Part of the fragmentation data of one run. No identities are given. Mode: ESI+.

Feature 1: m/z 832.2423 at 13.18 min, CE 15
up to 10% | 136.062 829.437
10 to 40% | 110.071 147.064 207.033 221.082 221.088 266.287 266.992 266.999 282.054 341.016 356.068 356.078 357.068 429.086 773.856 796.930 809.061 825.400
over 40% | 281.050 355.069

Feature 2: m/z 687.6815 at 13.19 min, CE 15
over 40% | 126.056 129.102 167.082 168.063 283.048 299.160 343.013 347.098 390.024 469.206 509.144 527.153 610.540 611.312 632.332 635.321 645.524 673.574 674.991 682.009 686.029 687.688

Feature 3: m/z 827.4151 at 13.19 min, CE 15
10 to 40% | 169.131 702.743 705.143 705.384 782.772 793.006
over 40% | 110.070 129.103 136.076 550.917 610.103 711.390 714.356 741.560 750.048 764.820 777.559 783.779 796.968 814.436 816.266 821.066

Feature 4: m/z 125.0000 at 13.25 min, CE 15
over 40% | 125.078

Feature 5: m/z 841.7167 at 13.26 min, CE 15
10 to 40% | 226.119 308.846 771.845 791.719 797.799 824.423 839.639 839.971
over 40% | 110.073 120.081 129.102 199.109 508.925 694.144 736.518 780.695 805.752 808.118 820.007 823.838 836.427 841.722

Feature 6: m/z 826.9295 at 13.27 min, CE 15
10 to 40% | 209.093 680.842 684.619 699.324 710.091 745.720 772.703 777.426 820.402
over 40% | 110.071 120.081 129.104 201.860 706.619 727.182 729.619 749.343 773.106 775.951 801.089 818.810 823.848

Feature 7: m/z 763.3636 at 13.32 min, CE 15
10 to 40% | 200.080 614.364 655.370 661.682 725.282 760.480 761.351
over 40% | 120.081 129.101 129.106 176.086 210.811 514.240 658.543 668.539 715.145 717.425 727.375 735.362 756.371 761.827 763.367

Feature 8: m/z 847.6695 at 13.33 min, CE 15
10 to 40% | 129.103 275.163 628.902 692.739 758.596 769.968 789.170 806.318 807.120 808.908 816.809 833.619
over 40% | 110.071 217.136 718.807 730.839 749.891 829.226 832.338 837.077 839.605 842.733

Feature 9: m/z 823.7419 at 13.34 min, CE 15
10 to 40% | 217.107 325.289 520.137 756.740 777.410 810.219 819.165
over 40% | 120.081 129.105 602.304 713.310 754.136 762.051 786.648 788.112 800.231 801.410 807.819 815.161 815.690 816.416 816.742

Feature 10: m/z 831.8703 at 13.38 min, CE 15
up to 10% | 101.073 129.104 283.047 415.036 735.225 806.777 826.395 828.263
10 to 40% | 147.066 207.033 222.082 267.000 281.046 282.051 326.960 341.018 356.070 794.334 811.726
over 40% | 221.084 281.052 355.068

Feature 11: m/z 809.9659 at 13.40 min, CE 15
over 40% | 110.072 120.083 129.065 129.103 428.034 453.534 484.249 685.920 700.781 705.150 719.703 723.939 742.490 744.371 751.233 770.159 776.379 779.407 783.901 797.089 798.425 805.530

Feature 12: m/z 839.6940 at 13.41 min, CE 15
over 40% | 110.070 116.893 120.082 129.103 247.999 644.314 671.866 696.754 708.302 722.369 756.144 759.270 772.490 773.330 773.476 785.015 790.662 827.788 829.621 832.789 836.840 838.171

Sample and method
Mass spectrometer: Waters SYNAPT G2-S
